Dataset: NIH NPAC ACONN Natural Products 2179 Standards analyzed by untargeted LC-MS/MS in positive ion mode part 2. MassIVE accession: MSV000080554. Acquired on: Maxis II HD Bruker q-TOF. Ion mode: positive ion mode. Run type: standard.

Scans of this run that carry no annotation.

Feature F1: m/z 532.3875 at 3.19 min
[83.083,59] [84.081,51] [95.084,63] [135.120,62] [141.016,110] [149.136,49] [159.024,184] [170.157,145] [170.958,47] [173.011,59] [188.164,71] [188.938,51] [196.208,55] [219.054,58] [222.205,45] [238.254,66] [251.075,49] [255.015,65] [270.949,49] [320.333,611] [321.335,114] [334.160,71] [337.252,55] [337.329,47] [338.343,528] [339.356,57] [356.354,286] [357.361,176] [395.211,47] [411.085,58] [454.722,80] [469.758,48] [496.372,72] [514.370,122] [515.390,68] [532.385,1000]

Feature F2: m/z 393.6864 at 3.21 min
[96.084,158] [98.889,143] [109.099,132] [113.021,110] [127.008,243] [133.104,111] [134.009,162] [144.035,117] [147.036,115] [148.032,101] [149.055,102] [154.022,273] [157.089,95] [161.020,154] [162.043,97] [170.049,126] [172.030,365] [179.024,196] [180.025,165] [188.057,477] [189.002,91] [190.039,563] [197.004,131] [205.001,172] [214.987,355] [231.101,93] [232.998,1000] [251.004,315] [252.010,148] [270.030,89] [280.228,117] [310.060,157] [314.669,103] [318.324,104] [336.320,143] [391.025,285]

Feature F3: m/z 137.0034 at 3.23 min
[69.977,17] [73.982,37] [74.929,26] [77.972,23] [77.986,55] [78.008,35] [78.934,27] [79.044,22] [84.971,29] [86.004,218] [86.970,33] [86.992,404] [87.889,49] [87.929,64] [87.985,27] [87.999,28] [95.008,1000] [95.891,13] [95.961,20] [95.998,534] [96.066,12] [97.002,60] [99.010,38] [99.961,14] [100.982,29] [104.013,254] [105.005,53] [105.990,20] [116.006,236] [118.942,23] [118.992,61] [120.955,23] [125.011,90] [137.003,40]

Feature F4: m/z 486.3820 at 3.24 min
[79.054,15] [81.070,43] [83.083,14] [85.028,22] [85.100,17] [93.072,26] [95.085,78] [109.100,48] [111.118,20] [113.022,116] [121.100,22] [123.120,21] [131.034,24] [165.161,13] [179.178,14] [196.206,23] [208.205,23] [210.224,43] [222.220,47] [224.238,16] [240.233,211] [242.252,17] [254.246,28] [258.247,37] [320.332,206] [321.334,49] [322.342,12] [324.001,14] [338.343,1000] [339.346,190] [340.349,14] [356.354,311] [357.353,62] [468.369,53] [469.385,26] [486.382,734]

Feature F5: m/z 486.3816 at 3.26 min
[81.069,38] [84.092,28] [85.030,62] [85.068,49] [85.102,38] [95.086,62] [107.083,30] [109.100,50] [111.116,25] [113.022,47] [121.103,46] [135.118,30] [193.121,21] [205.067,21] [210.220,47] [219.212,30] [222.222,52] [224.240,40] [240.230,160] [241.237,36] [252.276,21] [254.245,23] [258.247,32] [269.304,22] [303.310,25] [320.330,247] [321.338,45] [323.707,34] [338.342,1000] [339.343,187] [356.353,469] [357.363,40] [388.192,46] [468.373,112] [469.355,22] [486.381,648]

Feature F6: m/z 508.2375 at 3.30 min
[93.072,34] [95.081,38] [97.027,31] [107.086,99] [109.102,65] [128.986,29] [137.095,32] [147.116,124] [149.131,44] [158.996,35] [161.129,29] [163.144,30] [177.170,28] [185.043,35] [201.006,31] [203.181,30] [207.019,115] [219.018,124] [237.029,440] [242.057,74] [251.061,133] [255.034,35] [261.027,80] [279.040,418] [297.047,47] [393.070,40] [403.207,162] [411.050,35] [411.085,231] [412.089,56] [453.093,72] [468.799,28] [469.230,1000] [469.734,389] [470.226,155] [471.249,30]

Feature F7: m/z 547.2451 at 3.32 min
[93.070,25] [95.085,33] [97.031,19] [98.977,22] [107.085,43] [109.101,24] [119.084,29] [123.118,19] [133.102,20] [135.119,27] [147.116,39] [159.117,20] [161.134,23] [163.149,30] [170.998,26] [176.036,22] [177.006,17] [185.040,21] [189.007,38] [201.010,26] [219.018,73] [237.028,153] [242.056,19] [251.060,49] [255.039,42] [261.023,39] [279.039,201] [291.044,20] [403.207,73] [403.711,28] [411.083,161] [412.091,18] [453.094,53] [469.230,1000] [469.732,427] [470.232,140]

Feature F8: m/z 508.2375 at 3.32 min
[95.088,79] [96.089,35] [105.071,117] [107.084,66] [123.116,33] [152.060,33] [153.004,46] [159.119,40] [163.148,45] [170.996,115] [175.151,38] [178.169,30] [179.023,35] [189.010,73] [207.015,95] [213.011,41] [219.017,98] [231.017,61] [237.029,250] [238.044,76] [242.056,73] [255.039,105] [273.032,36] [279.041,194] [280.038,30] [291.043,29] [297.060,57] [403.209,51] [403.690,53] [411.079,122] [453.099,85] [469.230,1000] [469.731,595] [470.119,34] [470.236,209] [470.730,34]

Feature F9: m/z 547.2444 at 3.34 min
[81.072,39] [93.067,30] [95.087,55] [105.069,42] [121.101,34] [123.113,81] [129.019,30] [135.117,32] [148.124,29] [151.040,26] [157.876,29] [161.129,28] [163.148,51] [167.033,55] [189.010,28] [219.019,103] [233.048,39] [237.031,257] [245.101,28] [255.040,109] [261.030,51] [279.038,338] [280.041,27] [331.189,28] [351.071,38] [393.064,28] [402.728,34] [403.206,117] [403.710,32] [411.082,137] [453.088,43] [469.229,1000] [469.728,431] [470.230,63] [470.412,28] [470.724,63]

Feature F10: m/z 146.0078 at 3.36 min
[71.927,36] [72.929,104] [74.992,134] [77.991,90] [84.970,31] [86.003,125] [86.993,263] [87.901,43] [87.995,114] [88.957,64] [90.930,56] [90.947,204] [95.009,1000] [95.996,366] [97.008,79] [104.015,374] [104.982,72] [105.004,64] [107.000,77] [108.966,85] [110.962,82] [116.007,80] [116.909,34] [116.968,148] [118.903,72] [118.923,67] [125.958,46] [134.920,242] [136.915,46]

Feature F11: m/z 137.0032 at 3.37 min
[73.978,44] [77.987,306] [78.990,72] [79.016,29] [80.012,37] [86.005,386] [86.074,33] [86.993,549] [87.927,32] [87.995,54] [95.009,1000] [95.998,536] [97.003,114] [97.034,25] [102.952,69] [104.014,448] [116.004,178] [125.010,31]

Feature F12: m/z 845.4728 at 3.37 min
[111.084,114] [115.040,48] [121.102,53] [123.112,41] [152.939,41] [161.132,74] [163.148,133] [173.132,41] [179.146,78] [187.151,63] [193.159,49] [203.178,237] [217.158,51] [219.173,47] [221.007,43] [221.192,39] [225.111,43] [231.180,74] [235.171,143] [247.173,177] [248.169,60] [330.959,38] [343.201,49] [343.261,45] [365.066,42] [397.271,39] [408.331,47] [425.343,132] [437.340,496] [438.340,75] [455.355,1000] [456.356,280] [457.369,47] [473.363,62] [587.402,90] [714.370,39]

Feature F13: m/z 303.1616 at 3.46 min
[95.052,179] [105.046,109] [122.043,112] [123.044,169] [135.045,241] [136.051,255] [137.011,136] [137.059,172] [139.014,100] [146.993,110] [150.030,161] [151.041,162] [155.026,215] [161.060,119] [161.095,99] [163.039,259] [165.009,175] [165.070,103] [179.104,119] [181.065,138] [182.073,115] [183.017,127] [199.073,150] [207.103,946] [221.083,196] [223.097,1000] [225.013,141] [226.019,103] [229.089,126] [231.096,107] [235.092,169] [249.114,179] [254.206,116] [257.148,154] [259.174,101] [303.164,115]

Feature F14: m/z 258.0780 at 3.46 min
[71.953,263] [79.020,80] [95.012,115] [101.950,1000] [119.961,693] [129.070,85] [134.049,83] [134.981,123] [135.960,95] [137.972,484] [141.070,98] [142.012,85] [145.062,114] [152.013,78] [152.991,155] [155.981,218] [157.103,104] [161.061,95] [164.945,166] [173.998,302] [174.041,85] [174.979,77] [175.075,100] [179.968,231] [180.048,133] [185.040,78] [187.079,74] [193.022,144] [194.043,112] [197.977,445] [200.038,86] [215.984,507] [218.974,89] [228.083,106] [235.028,76] [255.082,85]

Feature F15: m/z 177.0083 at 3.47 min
[71.080,27] [76.998,71] [78.990,27] [86.003,308] [86.070,21] [86.995,109] [87.997,99] [91.052,85] [95.009,1000] [96.007,201] [97.002,110] [99.006,50] [102.953,32] [104.014,371] [105.011,87] [107.005,25] [107.997,45] [108.995,51] [116.005,195] [117.004,153] [118.001,121] [125.010,145] [126.009,89] [127.006,33] [139.000,22] [146.009,34] [147.006,67] [148.007,62]

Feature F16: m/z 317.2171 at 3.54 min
[79.021,1000] [80.026,67] [81.068,86] [83.085,55] [84.961,50] [91.055,76] [93.065,41] [95.086,126] [96.089,46] [97.065,47] [102.970,52] [103.053,30] [105.070,218] [106.070,44] [107.086,138] [109.103,35] [111.118,43] [119.085,304] [120.983,39] [121.101,145] [133.101,470] [134.106,41] [135.114,39] [147.116,293] [149.133,52] [157.012,39] [159.119,34] [161.131,106] [163.149,39] [165.126,37] [177.165,95] [197.923,31] [203.181,257] [221.190,211] [222.205,41] [256.222,31]

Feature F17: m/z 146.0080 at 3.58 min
[70.957,29] [77.986,75] [86.995,520] [88.961,26] [90.949,24] [92.954,75] [95.009,1000] [95.998,375] [99.936,30] [102.951,70] [104.016,250] [105.013,31] [105.852,18] [108.011,125] [109.964,65] [116.011,86] [116.915,90] [118.907,39] [122.993,53] [123.968,37] [124.989,41] [132.923,22] [134.919,62] [135.911,39]

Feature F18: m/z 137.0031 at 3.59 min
[74.012,60] [77.987,91] [78.012,33] [78.985,55] [85.975,48] [86.004,520] [86.992,706] [92.034,29] [95.009,1000] [95.997,639] [96.108,23] [97.003,178] [99.006,42] [99.071,20] [104.014,374] [105.012,80] [108.008,71] [116.006,190] [120.951,44] [120.965,50] [125.011,143]

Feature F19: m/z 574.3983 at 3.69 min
[70.060,39] [74.060,43] [81.068,81] [93.067,53] [95.087,87] [96.079,24] [100.072,25] [107.084,24] [109.100,74] [111.104,23] [113.024,70] [116.070,104] [121.100,44] [123.116,27] [135.116,29] [141.019,136] [149.131,34] [159.030,264] [163.149,24] [208.207,30] [250.261,37] [303.305,26] [320.331,1000] [321.287,23] [321.336,157] [322.340,52] [338.342,46] [362.344,483] [363.346,61] [380.353,801] [381.358,165] [398.365,242] [399.359,37] [538.383,57] [556.392,143] [574.397,24]

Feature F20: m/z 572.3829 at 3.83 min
[79.021,48] [81.069,76] [83.084,48] [85.100,51] [95.014,51] [109.102,103] [110.110,50] [113.023,491] [123.115,81] [141.017,212] [159.029,190] [163.159,52] [173.046,122] [203.177,56] [224.200,48] [238.215,148] [252.234,55] [280.311,45] [305.289,72] [322.313,582] [323.316,164] [337.333,51] [340.324,108] [364.324,638] [365.318,94] [382.334,881] [383.342,67] [400.340,155] [402.285,58] [480.335,65] [512.358,122] [523.339,61] [530.510,52] [554.372,1000] [555.378,348] [572.385,150]

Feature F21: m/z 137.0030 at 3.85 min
[72.957,47] [77.989,128] [80.014,107] [86.005,323] [86.048,45] [86.958,20] [86.993,642] [87.080,36] [95.008,1000] [95.087,40] [95.922,33] [95.998,674] [96.065,27] [102.953,50] [104.014,312] [108.011,68] [108.108,23] [116.005,84] [117.007,49] [118.004,43] [125.014,263]

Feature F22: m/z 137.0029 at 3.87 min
[74.010,24] [77.991,177] [80.018,44] [84.971,28] [85.971,78] [86.002,89] [86.937,34] [86.993,412] [87.931,100] [87.982,36] [87.995,47] [92.948,43] [95.009,1000] [95.999,573] [97.002,78] [99.998,48] [104.012,251] [108.011,46] [109.986,99] [116.007,60] [120.964,81] [125.007,161]

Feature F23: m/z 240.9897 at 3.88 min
[84.959,1000] [100.934,43] [102.974,244] [105.921,64] [120.970,217] [121.996,41] [128.831,26] [133.924,76] [134.976,49] [137.037,79] [147.041,111] [152.969,50] [152.987,74] [157.003,45] [162.974,236] [165.960,77] [173.099,88] [175.998,65] [180.985,503] [184.987,44] [196.083,64] [198.994,245] [200.009,70] [203.864,49] [204.003,61]

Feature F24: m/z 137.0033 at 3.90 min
[77.870,65] [77.987,408] [86.002,426] [86.991,693] [95.011,1000] [96.000,787] [96.983,82] [97.004,212] [99.977,95] [104.014,915] [105.001,60] [105.015,117] [107.003,147] [107.991,91] [108.075,65] [116.006,76] [116.158,75] [118.987,57] [120.957,117] [125.013,102] [129.944,34]

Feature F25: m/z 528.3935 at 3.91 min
[70.065,37] [71.086,12] [74.060,52] [81.070,50] [83.087,20] [85.028,29] [93.070,22] [95.085,69] [97.100,23] [107.085,19] [109.102,53] [113.023,97] [114.091,27] [116.071,39] [121.101,17] [123.115,16] [131.033,20] [135.114,30] [149.132,26] [177.164,11] [303.307,42] [320.333,1000] [321.336,187] [322.338,14] [338.343,65] [339.348,15] [362.342,504] [363.347,90] [380.354,622] [381.358,140] [398.365,218] [399.370,40] [492.376,12] [510.380,72] [511.387,26] [528.390,17]

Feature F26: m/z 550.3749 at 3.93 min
[74.934,17] [90.949,25] [115.966,21] [119.081,38] [124.080,22] [146.991,30] [175.112,19] [176.049,31] [187.958,19] [189.004,17] [193.084,19] [203.880,25] [212.097,39] [213.060,22] [219.115,20] [231.123,22] [235.009,18] [239.146,22] [253.143,18] [270.061,17] [274.183,17] [292.216,18] [298.080,18] [317.188,42] [322.197,17] [341.198,22] [417.336,19] [420.292,38] [420.346,995] [421.347,146] [421.666,19] [422.354,18] [431.514,17] [454.178,17] [494.938,17] [550.375,1000]

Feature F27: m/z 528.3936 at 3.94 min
[71.085,38] [81.069,40] [85.028,94] [95.084,90] [96.088,34] [105.033,43] [111.102,36] [113.021,90] [116.068,88] [123.119,99] [131.034,65] [135.117,98] [137.138,35] [144.064,32] [151.114,33] [216.986,31] [246.148,37] [265.087,38] [286.170,32] [318.328,43] [320.331,1000] [321.333,294] [337.211,136] [338.340,159] [346.848,38] [355.221,120] [362.342,440] [363.347,195] [380.356,600] [381.364,150] [398.365,368] [399.363,118] [415.223,61] [431.219,58] [450.510,43] [510.382,87]

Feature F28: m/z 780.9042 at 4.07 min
[161.060,51] [179.111,79] [203.113,49] [205.120,66] [217.123,102] [223.097,226] [231.102,59] [233.122,48] [245.152,49] [249.112,124] [259.169,226] [269.154,85] [277.181,56] [287.166,375] [288.166,64] [297.070,60] [305.175,1000] [306.184,283] [312.093,59] [333.158,70] [342.159,66] [361.133,177] [379.146,695] [380.141,97] [397.157,641] [398.158,211] [476.236,897] [476.736,622] [477.237,119] [629.290,67] [647.296,497] [648.226,56] [648.294,148] [649.295,50] [665.302,436] [666.304,73]

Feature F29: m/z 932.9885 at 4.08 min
[161.096,25] [179.106,40] [205.123,44] [213.091,25] [217.122,25] [223.097,154] [231.103,57] [245.121,24] [249.112,40] [259.170,99] [260.173,25] [261.184,41] [269.155,60] [287.165,296] [288.167,53] [305.176,618] [306.180,108] [315.074,23] [327.159,261] [333.157,44] [342.161,38] [343.119,25] [361.134,91] [379.145,294] [380.147,49] [397.156,453] [398.159,101] [476.235,1000] [476.738,559] [477.238,198] [477.741,41] [647.294,347] [648.297,135] [649.295,38] [665.302,229] [666.307,96]

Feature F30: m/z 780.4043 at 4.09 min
[95.090,58] [149.064,72] [150.069,62] [203.106,62] [205.090,54] [205.120,108] [219.137,97] [223.095,264] [224.103,53] [231.104,58] [245.121,65] [259.169,226] [269.158,120] [287.167,233] [288.169,52] [292.119,68] [305.176,934] [306.182,106] [312.094,87] [315.077,179] [333.154,53] [342.156,110] [361.131,374] [362.135,72] [379.146,457] [397.155,1000] [398.152,167] [475.251,119] [476.234,918] [476.738,465] [477.244,98] [647.295,554] [648.305,224] [665.244,78] [665.302,296] [666.304,114]

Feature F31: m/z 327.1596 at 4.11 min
[95.014,339] [95.049,180] [124.938,248] [149.124,231] [152.986,397] [156.968,491] [170.914,221] [171.002,217] [179.082,213] [184.204,1000] [186.062,265] [186.198,439] [186.222,461] [187.224,150] [188.906,319] [188.929,301] [222.110,170] [243.908,200] [247.050,491] [256.108,246] [268.889,154] [271.103,140] [276.065,138] [278.145,309] [279.057,257] [310.090,255] [310.310,401] [313.070,168] [315.034,291] [325.097,283] [327.161,996]

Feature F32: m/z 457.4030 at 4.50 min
[71.084,23] [81.066,11] [83.087,31] [84.046,21] [85.101,30] [86.058,22] [91.084,14] [95.086,54] [99.114,12] [107.084,14] [109.100,12] [110.042,22] [110.063,52] [116.071,33] [123.112,13] [128.070,69] [129.075,27] [144.094,13] [146.083,12] [156.945,11] [163.111,19] [183.176,35] [184.162,12] [201.205,11] [226.185,21] [226.216,46] [240.194,73] [240.232,1000] [241.195,34] [241.236,93] [255.251,16] [285.255,32] [327.264,26] [345.270,19] [346.275,26] [457.402,570]

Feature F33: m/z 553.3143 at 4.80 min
[73.046,14] [79.023,65] [91.052,26] [142.138,18] [147.116,16] [175.017,42] [176.043,12] [184.893,13] [199.115,14] [208.032,16] [223.060,18] [225.042,90] [251.047,792] [251.998,16] [252.052,78] [253.066,20] [273.126,18] [284.980,13] [285.015,23] [299.057,66] [300.066,15] [305.241,15] [307.109,307] [308.077,22] [308.113,41] [325.130,15] [355.075,53] [363.131,43] [363.174,1000] [364.179,110] [371.103,14] [419.176,28] [419.237,490] [420.239,92] [475.298,297] [476.305,68]

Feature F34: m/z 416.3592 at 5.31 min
[79.020,1000] [80.023,36] [81.071,31] [83.086,48] [86.059,26] [95.086,66] [97.062,46] [97.078,19] [97.100,70] [98.069,17] [109.099,26] [111.080,57] [121.100,22] [124.118,16] [128.110,28] [135.112,57] [139.112,20] [142.122,28] [149.131,23] [156.139,32] [163.151,59] [170.153,38] [184.172,23] [202.962,24] [205.200,39] [212.207,45] [226.216,18] [255.282,19] [282.283,19] [296.306,24] [303.305,75] [304.312,22] [321.317,116] [322.332,45] [338.344,672] [339.341,90]

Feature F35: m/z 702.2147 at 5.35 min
[73.046,226] [91.057,287] [149.046,105] [167.055,237] [207.033,46] [223.065,384] [224.063,49] [225.044,713] [226.039,84] [227.040,56] [267.000,97] [281.051,145] [282.053,58] [283.033,72] [285.011,449] [286.014,95] [287.008,55] [297.083,205] [299.063,1000] [300.063,201] [301.059,76] [303.019,48] [341.019,87] [342.993,51] [355.071,834] [356.071,277] [357.066,61] [359.030,371] [360.027,136] [371.102,654] [372.104,132] [373.085,82] [429.090,341] [430.089,115] [445.122,196] [446.123,82]

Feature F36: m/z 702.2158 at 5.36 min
[73.046,212] [91.057,325] [109.068,42] [149.043,77] [167.055,216] [207.033,38] [223.064,377] [224.065,50] [225.043,797] [226.044,82] [227.036,47] [266.996,63] [281.053,146] [283.031,79] [285.011,572] [286.009,104] [297.083,194] [299.063,1000] [300.062,210] [301.059,89] [303.021,90] [341.016,54] [343.003,44] [355.071,735] [356.073,197] [357.069,83] [359.030,356] [360.029,84] [371.101,525] [372.104,148] [373.087,107] [429.090,318] [430.092,66] [431.085,69] [445.121,148] [446.122,57]

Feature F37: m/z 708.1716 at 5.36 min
[73.046,18] [91.054,13] [95.083,11] [98.064,11] [107.087,8] [107.966,8] [174.121,10] [184.888,11] [190.906,10] [207.029,8] [223.064,12] [224.039,12] [225.050,35] [226.059,19] [227.034,7] [248.148,9] [264.230,7] [268.831,8] [286.014,17] [299.061,10] [300.066,7] [301.059,10] [302.066,7] [303.070,14] [358.082,9] [359.073,9] [360.064,18] [372.155,12] [374.097,8] [402.013,9] [491.173,8] [641.901,10] [658.566,9] [694.407,8] [706.188,10] [708.173,1000]

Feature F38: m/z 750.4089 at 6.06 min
[147.116,15] [191.144,16] [269.093,16] [271.076,16] [317.034,16] [331.148,20] [387.204,16] [447.152,13] [471.153,26] [489.180,11] [631.439,18] [637.281,11] [653.322,17] [655.323,15] [693.352,122] [694.347,57] [695.352,34] [709.234,18] [709.383,1000] [710.386,351] [711.277,15] [711.382,316] [712.387,34]

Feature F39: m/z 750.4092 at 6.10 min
[147.115,13] [173.135,14] [191.142,11] [219.095,13] [269.099,21] [317.036,14] [331.148,40] [333.069,27] [387.207,39] [471.151,27] [487.183,32] [489.165,12] [489.193,11] [505.194,16] [521.220,12] [631.440,10] [653.316,22] [654.327,16] [693.350,127] [694.360,39] [695.353,41] [696.353,14] [709.143,11] [709.239,10] [709.384,1000] [710.388,363] [711.385,286] [712.387,40]

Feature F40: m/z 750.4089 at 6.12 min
[147.115,21] [173.133,12] [269.107,13] [271.073,12] [331.147,35] [333.070,27] [335.073,13] [387.211,37] [388.210,13] [431.128,10] [471.152,37] [487.187,32] [488.173,10] [489.171,14] [505.192,27] [521.222,12] [631.429,14] [637.283,12] [653.323,18] [654.318,12] [655.320,19] [693.354,174] [694.354,53] [695.356,44] [696.353,19] [709.384,1000] [710.389,378] [711.280,12] [711.384,314] [712.384,42]
